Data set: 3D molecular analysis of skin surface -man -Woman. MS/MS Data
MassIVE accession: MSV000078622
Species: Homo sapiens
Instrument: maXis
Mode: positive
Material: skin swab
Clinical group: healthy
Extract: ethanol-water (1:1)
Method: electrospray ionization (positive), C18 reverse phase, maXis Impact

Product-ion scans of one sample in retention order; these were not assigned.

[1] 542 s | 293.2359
MZ:117.957, rel_int:241
MZ:140.108, rel_int:402
MZ:142.126, rel_int:299
MZ:146.113, rel_int:234
MZ:158.966, rel_int:358
MZ:160.132, rel_int:1000
MZ:162.948, rel_int:66
MZ:202.995, rel_int:343
MZ:224.178, rel_int:336
MZ:226.946, rel_int:285
MZ:227.174, rel_int:153
MZ:262.181, rel_int:394
MZ:273.210, rel_int:664
MZ:274.220, rel_int:409
MZ:279.962, rel_int:161
MZ:291.178, rel_int:234
MZ:291.229, rel_int:299

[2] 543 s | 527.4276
MZ:90.919, rel_int:145
MZ:112.054, rel_int:196
MZ:214.120, rel_int:70
MZ:273.160, rel_int:210
MZ:281.753, rel_int:84
MZ:289.143, rel_int:182
MZ:308.102, rel_int:206
MZ:309.991, rel_int:196
MZ:332.965, rel_int:229
MZ:337.129, rel_int:201
MZ:349.943, rel_int:164
MZ:362.367, rel_int:56
MZ:376.289, rel_int:196
MZ:388.898, rel_int:206
MZ:395.389, rel_int:159
MZ:417.218, rel_int:192
MZ:440.867, rel_int:187
MZ:443.298, rel_int:61
MZ:446.997, rel_int:210
MZ:452.400, rel_int:215
MZ:462.954, rel_int:135
MZ:508.422, rel_int:187
MZ:524.332, rel_int:178
MZ:524.883, rel_int:173
MZ:525.301, rel_int:374
MZ:525.410, rel_int:192
MZ:527.427, rel_int:1000

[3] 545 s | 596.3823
MZ:140.082, rel_int:304
MZ:145.831, rel_int:321
MZ:156.076, rel_int:384
MZ:226.953, rel_int:277
MZ:257.130, rel_int:286
MZ:270.980, rel_int:241
MZ:303.286, rel_int:197
MZ:310.142, rel_int:464
MZ:330.232, rel_int:384
MZ:354.980, rel_int:277
MZ:361.103, rel_int:295
MZ:451.380, rel_int:393
MZ:460.940, rel_int:304
MZ:465.107, rel_int:321
MZ:484.933, rel_int:482
MZ:484.973, rel_int:116
MZ:503.926, rel_int:259
MZ:527.148, rel_int:250
MZ:530.938, rel_int:384
MZ:584.846, rel_int:134
MZ:593.377, rel_int:420
MZ:593.449, rel_int:482
MZ:593.898, rel_int:464
MZ:594.187, rel_int:259
MZ:594.274, rel_int:339
MZ:594.424, rel_int:205
MZ:594.852, rel_int:348
MZ:596.390, rel_int:1000

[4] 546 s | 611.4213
MZ:83.869, rel_int:143
MZ:135.005, rel_int:178
MZ:175.086, rel_int:111
MZ:231.257, rel_int:137
MZ:270.981, rel_int:252
MZ:338.962, rel_int:137
MZ:357.061, rel_int:111
MZ:357.723, rel_int:131
MZ:393.931, rel_int:121
MZ:406.945, rel_int:115
MZ:420.996, rel_int:162
MZ:461.967, rel_int:134
MZ:472.926, rel_int:121
MZ:474.943, rel_int:561
MZ:475.002, rel_int:115
MZ:476.972, rel_int:118
MZ:518.960, rel_int:124
MZ:546.166, rel_int:121
MZ:566.842, rel_int:115
MZ:571.167, rel_int:115
MZ:594.852, rel_int:150
MZ:601.565, rel_int:118
MZ:602.195, rel_int:182
MZ:608.389, rel_int:236
MZ:608.477, rel_int:131
MZ:608.934, rel_int:143
MZ:609.042, rel_int:143
MZ:609.246, rel_int:242
MZ:609.353, rel_int:124
MZ:609.389, rel_int:280
MZ:609.636, rel_int:153
MZ:609.899, rel_int:166
MZ:611.413, rel_int:1000

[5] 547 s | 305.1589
MZ:129.989, rel_int:107
MZ:135.006, rel_int:85
MZ:138.090, rel_int:117
MZ:152.174, rel_int:110
MZ:165.005, rel_int:75
MZ:194.989, rel_int:47
MZ:243.221, rel_int:100
MZ:303.106, rel_int:239
MZ:303.140, rel_int:117
MZ:303.262, rel_int:120
MZ:305.158, rel_int:1000

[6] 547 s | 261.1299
MZ:85.117, rel_int:91
MZ:132.062, rel_int:68
MZ:171.023, rel_int:93
MZ:177.184, rel_int:20
MZ:187.061, rel_int:73
MZ:203.063, rel_int:66
MZ:221.123, rel_int:115
MZ:259.073, rel_int:97
MZ:259.108, rel_int:170
MZ:259.158, rel_int:91
MZ:261.130, rel_int:1000

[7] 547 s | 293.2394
MZ:102.093, rel_int:168
MZ:115.093, rel_int:120
MZ:115.962, rel_int:157
MZ:136.114, rel_int:47
MZ:158.963, rel_int:215
MZ:160.057, rel_int:150
MZ:160.134, rel_int:1000
MZ:161.134, rel_int:182
MZ:168.205, rel_int:124
MZ:191.101, rel_int:175
MZ:222.115, rel_int:142
MZ:223.119, rel_int:88
MZ:226.946, rel_int:161
MZ:273.220, rel_int:288
MZ:291.120, rel_int:99
MZ:291.161, rel_int:190
MZ:293.242, rel_int:657

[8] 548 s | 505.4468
MZ:122.093, rel_int:506
MZ:128.150, rel_int:455
MZ:135.004, rel_int:714
MZ:141.147, rel_int:624
MZ:141.163, rel_int:493
MZ:175.133, rel_int:636
MZ:197.232, rel_int:714
MZ:243.131, rel_int:624
MZ:255.274, rel_int:559
MZ:256.266, rel_int:468
MZ:281.075, rel_int:325
MZ:301.217, rel_int:428
MZ:313.311, rel_int:545
MZ:314.316, rel_int:532
MZ:316.363, rel_int:455
MZ:331.210, rel_int:610
MZ:353.916, rel_int:416
MZ:354.017, rel_int:403
MZ:369.782, rel_int:390
MZ:369.885, rel_int:260
MZ:370.218, rel_int:442
MZ:392.884, rel_int:597
MZ:397.255, rel_int:545
MZ:437.239, rel_int:390
MZ:438.834, rel_int:428
MZ:439.160, rel_int:571
MZ:440.144, rel_int:662
MZ:474.303, rel_int:1000
MZ:502.226, rel_int:480
MZ:502.355, rel_int:377
MZ:503.305, rel_int:636
MZ:503.359, rel_int:520

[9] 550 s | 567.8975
MZ:135.008, rel_int:570
MZ:213.073, rel_int:494
MZ:226.951, rel_int:962
MZ:228.126, rel_int:658
MZ:257.951, rel_int:443
MZ:275.924, rel_int:937
MZ:293.990, rel_int:494
MZ:294.942, rel_int:532
MZ:312.980, rel_int:620
MZ:353.886, rel_int:519
MZ:362.925, rel_int:1000
MZ:366.223, rel_int:671
MZ:381.204, rel_int:506
MZ:399.368, rel_int:823
MZ:430.903, rel_int:544
MZ:430.936, rel_int:683
MZ:499.971, rel_int:456
MZ:500.857, rel_int:354
MZ:503.395, rel_int:393
MZ:504.945, rel_int:367
MZ:506.512, rel_int:443
MZ:512.789, rel_int:595
MZ:524.355, rel_int:456
MZ:547.422, rel_int:481
MZ:551.452, rel_int:506
MZ:564.295, rel_int:645
MZ:565.208, rel_int:380
MZ:565.358, rel_int:519
MZ:565.397, rel_int:671
MZ:566.277, rel_int:696
MZ:567.894, rel_int:570

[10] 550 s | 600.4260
MZ:135.004, rel_int:574
MZ:145.106, rel_int:839
MZ:173.150, rel_int:809
MZ:175.020, rel_int:515
MZ:214.155, rel_int:794
MZ:234.178, rel_int:794
MZ:247.022, rel_int:559
MZ:261.125, rel_int:544
MZ:301.217, rel_int:691
MZ:308.944, rel_int:544
MZ:309.998, rel_int:559
MZ:330.232, rel_int:721
MZ:333.110, rel_int:691
MZ:355.959, rel_int:574
MZ:366.139, rel_int:559
MZ:385.264, rel_int:794
MZ:389.785, rel_int:824
MZ:398.911, rel_int:574
MZ:430.907, rel_int:574
MZ:453.374, rel_int:544
MZ:464.056, rel_int:603
MZ:476.138, rel_int:559
MZ:497.211, rel_int:662
MZ:505.330, rel_int:529
MZ:532.007, rel_int:574
MZ:534.019, rel_int:633
MZ:542.404, rel_int:603
MZ:584.870, rel_int:824
MZ:597.874, rel_int:544
MZ:598.415, rel_int:1000
MZ:598.458, rel_int:588

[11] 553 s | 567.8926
MZ:134.999, rel_int:511
MZ:157.929, rel_int:674
MZ:158.969, rel_int:457
MZ:223.080, rel_int:446
MZ:226.951, rel_int:663
MZ:259.228, rel_int:381
MZ:282.274, rel_int:522
MZ:294.925, rel_int:576
MZ:301.200, rel_int:598
MZ:341.113, rel_int:522
MZ:347.045, rel_int:446
MZ:362.927, rel_int:413
MZ:378.280, rel_int:304
MZ:415.237, rel_int:391
MZ:430.914, rel_int:1000
MZ:432.379, rel_int:315
MZ:460.060, rel_int:609
MZ:498.935, rel_int:468
MZ:544.274, rel_int:402
MZ:550.518, rel_int:304
MZ:553.497, rel_int:381
MZ:565.175, rel_int:304
MZ:565.241, rel_int:315
MZ:565.341, rel_int:294
MZ:565.383, rel_int:587
MZ:565.449, rel_int:587
MZ:567.898, rel_int:511

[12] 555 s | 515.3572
MZ:135.005, rel_int:324
MZ:158.019, rel_int:378
MZ:175.975, rel_int:288
MZ:226.949, rel_int:279
MZ:227.048, rel_int:396
MZ:244.987, rel_int:252
MZ:247.019, rel_int:378
MZ:265.002, rel_int:360
MZ:267.154, rel_int:396
MZ:270.980, rel_int:622
MZ:296.987, rel_int:414
MZ:313.978, rel_int:342
MZ:315.012, rel_int:306
MZ:319.133, rel_int:207
MZ:320.860, rel_int:333
MZ:323.189, rel_int:369
MZ:333.670, rel_int:369
MZ:339.915, rel_int:360
MZ:353.980, rel_int:469
MZ:360.026, rel_int:387
MZ:381.298, rel_int:423
MZ:384.468, rel_int:406
MZ:387.138, rel_int:270
MZ:400.893, rel_int:279
MZ:401.938, rel_int:351
MZ:403.456, rel_int:360
MZ:410.345, rel_int:387
MZ:445.972, rel_int:333
MZ:463.773, rel_int:234
MZ:484.574, rel_int:469
MZ:512.280, rel_int:234
MZ:512.942, rel_int:396
MZ:513.259, rel_int:369
MZ:513.438, rel_int:640
MZ:513.623, rel_int:648
MZ:515.352, rel_int:1000

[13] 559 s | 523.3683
MZ:94.927, rel_int:500
MZ:135.005, rel_int:571
MZ:147.115, rel_int:443
MZ:158.966, rel_int:643
MZ:243.164, rel_int:686
MZ:250.887, rel_int:557
MZ:253.222, rel_int:543
MZ:261.839, rel_int:586
MZ:268.963, rel_int:643
MZ:270.064, rel_int:586
MZ:270.990, rel_int:428
MZ:316.026, rel_int:557
MZ:317.216, rel_int:571
MZ:320.236, rel_int:514
MZ:372.972, rel_int:443
MZ:381.294, rel_int:571
MZ:388.851, rel_int:343
MZ:389.168, rel_int:529
MZ:409.341, rel_int:557
MZ:428.016, rel_int:400
MZ:428.679, rel_int:529
MZ:452.120, rel_int:529
MZ:454.866, rel_int:771
MZ:456.349, rel_int:700
MZ:459.249, rel_int:657
MZ:463.216, rel_int:486
MZ:480.250, rel_int:343
MZ:513.880, rel_int:686
MZ:520.179, rel_int:486
MZ:520.270, rel_int:571
MZ:520.411, rel_int:486
MZ:521.060, rel_int:486
MZ:521.176, rel_int:614
MZ:521.265, rel_int:1000
MZ:521.346, rel_int:428
MZ:521.387, rel_int:671

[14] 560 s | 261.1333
MZ:115.048, rel_int:51
MZ:199.151, rel_int:90
MZ:209.829, rel_int:115
MZ:210.755, rel_int:11
MZ:234.114, rel_int:76
MZ:259.076, rel_int:230
MZ:259.163, rel_int:90
MZ:259.253, rel_int:28
MZ:261.131, rel_int:1000

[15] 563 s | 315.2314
MZ:90.012, rel_int:225
MZ:135.002, rel_int:1000
MZ:218.105, rel_int:478
MZ:231.048, rel_int:234
MZ:242.876, rel_int:54
MZ:245.151, rel_int:225
MZ:246.109, rel_int:351
MZ:273.074, rel_int:72
MZ:274.922, rel_int:45
MZ:291.072, rel_int:153
MZ:297.065, rel_int:360
MZ:313.124, rel_int:207
MZ:313.213, rel_int:306
MZ:313.295, rel_int:379

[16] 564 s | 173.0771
MZ:104.052, rel_int:57
MZ:106.064, rel_int:117
MZ:109.017, rel_int:120
MZ:109.100, rel_int:30
MZ:131.039, rel_int:104
MZ:132.068, rel_int:120
MZ:133.072, rel_int:101
MZ:146.074, rel_int:82
MZ:156.050, rel_int:123
MZ:158.098, rel_int:93
MZ:159.103, rel_int:131
MZ:166.215, rel_int:79
MZ:173.079, rel_int:1000

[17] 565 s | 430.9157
MZ:158.890, rel_int:282
MZ:158.968, rel_int:382
MZ:226.029, rel_int:391
MZ:226.949, rel_int:336
MZ:227.077, rel_int:318
MZ:228.953, rel_int:382
MZ:243.742, rel_int:191
MZ:260.938, rel_int:427
MZ:268.267, rel_int:555
MZ:294.934, rel_int:382
MZ:295.944, rel_int:391
MZ:297.126, rel_int:282
MZ:304.073, rel_int:200
MZ:315.000, rel_int:400
MZ:320.852, rel_int:391
MZ:324.015, rel_int:427
MZ:342.105, rel_int:209
MZ:343.166, rel_int:236
MZ:361.186, rel_int:255
MZ:362.930, rel_int:864
MZ:364.024, rel_int:345
MZ:364.978, rel_int:255
MZ:367.698, rel_int:536
MZ:405.452, rel_int:227
MZ:428.229, rel_int:446
MZ:428.385, rel_int:218
MZ:429.053, rel_int:373
MZ:429.165, rel_int:627
MZ:429.230, rel_int:309
MZ:429.266, rel_int:354
MZ:429.323, rel_int:1000
MZ:429.366, rel_int:273
MZ:430.918, rel_int:227

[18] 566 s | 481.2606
MZ:211.064, rel_int:138
MZ:252.906, rel_int:19
MZ:267.167, rel_int:138
MZ:269.845, rel_int:131
MZ:284.257, rel_int:154
MZ:309.238, rel_int:154
MZ:309.987, rel_int:112
MZ:315.012, rel_int:112
MZ:318.043, rel_int:108
MZ:347.141, rel_int:62
MZ:366.997, rel_int:104
MZ:413.266, rel_int:154
MZ:425.142, rel_int:135
MZ:463.798, rel_int:150
MZ:478.225, rel_int:181
MZ:478.277, rel_int:177
MZ:478.769, rel_int:112
MZ:479.235, rel_int:127
MZ:479.265, rel_int:104
MZ:481.258, rel_int:1000

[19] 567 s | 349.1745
MZ:145.954, rel_int:1000
MZ:156.977, rel_int:660
MZ:160.137, rel_int:780
MZ:209.077, rel_int:980
MZ:213.980, rel_int:700
MZ:261.106, rel_int:660
MZ:263.152, rel_int:820
MZ:294.031, rel_int:300
MZ:301.784, rel_int:899
MZ:309.095, rel_int:720
MZ:347.134, rel_int:800
MZ:347.172, rel_int:1000
MZ:347.249, rel_int:820
MZ:347.331, rel_int:460

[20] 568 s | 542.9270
MZ:134.998, rel_int:903
MZ:173.156, rel_int:366
MZ:197.976, rel_int:387
MZ:270.977, rel_int:785
MZ:277.118, rel_int:398
MZ:283.812, rel_int:355
MZ:291.905, rel_int:634
MZ:294.877, rel_int:366
MZ:316.235, rel_int:355
MZ:391.871, rel_int:505
MZ:404.928, rel_int:538
MZ:405.846, rel_int:441
MZ:405.930, rel_int:441
MZ:406.955, rel_int:656
MZ:410.853, rel_int:430
MZ:436.237, rel_int:452
MZ:458.941, rel_int:495
MZ:469.396, rel_int:409
MZ:472.355, rel_int:398
MZ:474.939, rel_int:1000
MZ:475.118, rel_int:419
MZ:475.935, rel_int:387
MZ:477.794, rel_int:430
MZ:489.819, rel_int:484
MZ:498.144, rel_int:430
MZ:498.913, rel_int:430
MZ:500.746, rel_int:441
MZ:507.292, rel_int:656
MZ:517.338, rel_int:387
MZ:517.419, rel_int:516
MZ:538.998, rel_int:473
MZ:540.168, rel_int:419
MZ:540.316, rel_int:366
MZ:541.260, rel_int:452
MZ:541.297, rel_int:462
MZ:541.330, rel_int:387

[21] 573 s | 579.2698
MZ:134.996, rel_int:78
MZ:142.935, rel_int:150
MZ:145.058, rel_int:35
MZ:155.060, rel_int:66
MZ:164.919, rel_int:1000
MZ:166.812, rel_int:38
MZ:166.915, rel_int:63
MZ:210.926, rel_int:318
MZ:212.095, rel_int:43
MZ:212.913, rel_int:40
MZ:226.949, rel_int:68
MZ:265.958, rel_int:66
MZ:310.005, rel_int:47
MZ:335.180, rel_int:57
MZ:370.923, rel_int:68
MZ:381.305, rel_int:38
MZ:452.383, rel_int:90
MZ:493.942, rel_int:47
MZ:497.189, rel_int:57
MZ:509.405, rel_int:64
MZ:509.437, rel_int:78
MZ:511.271, rel_int:137
MZ:512.269, rel_int:71
MZ:525.299, rel_int:54
MZ:527.289, rel_int:108
MZ:537.345, rel_int:101
MZ:556.127, rel_int:92
MZ:576.334, rel_int:70
MZ:576.401, rel_int:45
MZ:577.370, rel_int:68
MZ:577.379, rel_int:56
MZ:577.558, rel_int:50

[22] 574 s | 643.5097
MZ:135.003, rel_int:116
MZ:164.918, rel_int:398
MZ:232.908, rel_int:994
MZ:236.954, rel_int:169
MZ:241.219, rel_int:101
MZ:249.015, rel_int:166
MZ:270.980, rel_int:211
MZ:278.917, rel_int:160
MZ:309.987, rel_int:148
MZ:330.981, rel_int:122
MZ:357.813, rel_int:107
MZ:392.190, rel_int:101
MZ:400.096, rel_int:101
MZ:422.815, rel_int:140
MZ:425.290, rel_int:113
MZ:449.210, rel_int:151
MZ:451.363, rel_int:104
MZ:504.963, rel_int:154
MZ:511.282, rel_int:107
MZ:564.285, rel_int:119
MZ:616.707, rel_int:169
MZ:617.924, rel_int:116
MZ:639.451, rel_int:101
MZ:640.438, rel_int:314
MZ:640.486, rel_int:140
MZ:640.669, rel_int:172
MZ:640.846, rel_int:131
MZ:640.931, rel_int:116
MZ:640.978, rel_int:169
MZ:641.289, rel_int:187
MZ:641.394, rel_int:119
MZ:641.462, rel_int:128
MZ:641.503, rel_int:128
MZ:641.944, rel_int:125
MZ:641.996, rel_int:119
MZ:643.514, rel_int:1000

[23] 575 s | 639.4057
MZ:231.993, rel_int:194
MZ:234.906, rel_int:162
MZ:305.157, rel_int:147
MZ:320.856, rel_int:162
MZ:327.226, rel_int:155
MZ:338.024, rel_int:151
MZ:374.038, rel_int:173
MZ:548.055, rel_int:151
MZ:567.898, rel_int:140
MZ:568.007, rel_int:162
MZ:569.319, rel_int:147
MZ:595.992, rel_int:194
MZ:597.258, rel_int:144
MZ:607.887, rel_int:155
MZ:619.057, rel_int:140
MZ:627.180, rel_int:191
MZ:627.394, rel_int:183
MZ:636.615, rel_int:158
MZ:636.726, rel_int:155
MZ:637.072, rel_int:151
MZ:637.168, rel_int:147
MZ:637.237, rel_int:291
MZ:637.398, rel_int:205
MZ:639.403, rel_int:1000

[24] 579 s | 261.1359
MZ:104.990, rel_int:490
MZ:121.103, rel_int:1000
MZ:127.066, rel_int:849
MZ:173.787, rel_int:396
MZ:201.147, rel_int:830
MZ:217.118, rel_int:830
MZ:220.105, rel_int:943
MZ:220.135, rel_int:830
MZ:222.263, rel_int:94
MZ:226.886, rel_int:566
MZ:243.090, rel_int:811
MZ:253.850, rel_int:566
MZ:259.077, rel_int:830
MZ:259.115, rel_int:660

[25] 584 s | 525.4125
MZ:135.004, rel_int:140
MZ:234.233, rel_int:364
MZ:277.043, rel_int:279
MZ:314.137, rel_int:271
MZ:324.977, rel_int:225
MZ:327.180, rel_int:147
MZ:330.019, rel_int:271
MZ:340.276, rel_int:178
MZ:357.768, rel_int:163
MZ:386.179, rel_int:209
MZ:388.848, rel_int:186
MZ:391.962, rel_int:302
MZ:448.805, rel_int:256
MZ:457.107, rel_int:78
MZ:459.199, rel_int:186
MZ:466.452, rel_int:279
MZ:507.418, rel_int:155
MZ:511.263, rel_int:264
MZ:518.303, rel_int:93
MZ:520.793, rel_int:163
MZ:522.580, rel_int:163
MZ:522.618, rel_int:279
MZ:522.930, rel_int:93
MZ:523.221, rel_int:395
MZ:523.271, rel_int:256
MZ:523.395, rel_int:132
MZ:523.522, rel_int:85
MZ:523.599, rel_int:225
MZ:525.412, rel_int:1000

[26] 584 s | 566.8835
MZ:132.140, rel_int:341
MZ:158.966, rel_int:472
MZ:226.951, rel_int:1000
MZ:231.058, rel_int:539
MZ:270.981, rel_int:648
MZ:271.994, rel_int:472
MZ:293.172, rel_int:275
MZ:294.943, rel_int:561
MZ:295.942, rel_int:517
MZ:296.901, rel_int:352
MZ:300.006, rel_int:385
MZ:316.887, rel_int:406
MZ:320.070, rel_int:385
MZ:345.923, rel_int:385
MZ:357.035, rel_int:461
MZ:357.430, rel_int:165
MZ:361.040, rel_int:374
MZ:362.179, rel_int:264
MZ:362.920, rel_int:461
MZ:363.267, rel_int:209
MZ:367.211, rel_int:143
MZ:430.920, rel_int:417
MZ:433.340, rel_int:154
MZ:465.266, rel_int:549
MZ:474.945, rel_int:165
MZ:481.194, rel_int:396
MZ:526.943, rel_int:231
MZ:527.267, rel_int:330
MZ:528.003, rel_int:363
MZ:528.255, rel_int:341
MZ:533.326, rel_int:472
MZ:543.013, rel_int:275
MZ:564.396, rel_int:319
MZ:564.641, rel_int:341
MZ:565.166, rel_int:242
MZ:565.213, rel_int:352

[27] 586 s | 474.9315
MZ:135.002, rel_int:426
MZ:136.002, rel_int:107
MZ:200.048, rel_int:222
MZ:217.116, rel_int:250
MZ:219.949, rel_int:167
MZ:255.986, rel_int:218
MZ:256.955, rel_int:204
MZ:270.941, rel_int:194
MZ:270.977, rel_int:1000
MZ:271.981, rel_int:222
MZ:283.831, rel_int:241
MZ:293.939, rel_int:190
MZ:294.939, rel_int:250
MZ:296.976, rel_int:157
MZ:303.116, rel_int:185
MZ:307.987, rel_int:222
MZ:325.117, rel_int:93
MZ:338.963, rel_int:241
MZ:339.061, rel_int:236
MZ:342.968, rel_int:148
MZ:362.951, rel_int:162
MZ:384.940, rel_int:102
MZ:404.921, rel_int:185
MZ:406.945, rel_int:301
MZ:409.116, rel_int:88
MZ:437.276, rel_int:181
MZ:440.182, rel_int:208
MZ:441.231, rel_int:134
MZ:449.391, rel_int:107
MZ:457.366, rel_int:190
MZ:458.418, rel_int:185
MZ:473.224, rel_int:139
MZ:473.263, rel_int:190
MZ:473.294, rel_int:148
MZ:473.345, rel_int:491
MZ:474.937, rel_int:208

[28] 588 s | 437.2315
MZ:198.868, rel_int:344
MZ:224.005, rel_int:232
MZ:232.903, rel_int:331
MZ:272.066, rel_int:238
MZ:299.199, rel_int:292
MZ:368.130, rel_int:298
MZ:372.934, rel_int:298
MZ:417.251, rel_int:278
MZ:420.734, rel_int:205
MZ:435.115, rel_int:252
MZ:435.218, rel_int:311
MZ:435.265, rel_int:305
MZ:435.310, rel_int:238
MZ:437.235, rel_int:1000

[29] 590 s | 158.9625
MZ:90.972, rel_int:331
MZ:118.063, rel_int:165
MZ:120.076, rel_int:268
MZ:131.060, rel_int:346
MZ:133.068, rel_int:268
MZ:140.106, rel_int:307
MZ:145.075, rel_int:788
MZ:146.084, rel_int:1000
MZ:148.878, rel_int:110

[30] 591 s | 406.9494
MZ:129.051, rel_int:36
MZ:135.002, rel_int:386
MZ:136.011, rel_int:250
MZ:136.088, rel_int:143
MZ:139.854, rel_int:114
MZ:218.264, rel_int:428
MZ:227.958, rel_int:229
MZ:268.920, rel_int:71
MZ:270.975, rel_int:1000
MZ:271.039, rel_int:279
MZ:271.141, rel_int:357
MZ:271.987, rel_int:229
MZ:289.096, rel_int:457
MZ:339.801, rel_int:214
MZ:365.001, rel_int:186
MZ:368.252, rel_int:150
MZ:377.309, rel_int:214
MZ:403.467, rel_int:107
MZ:403.655, rel_int:164
MZ:403.871, rel_int:293
MZ:405.080, rel_int:171
MZ:405.172, rel_int:979
MZ:405.304, rel_int:136
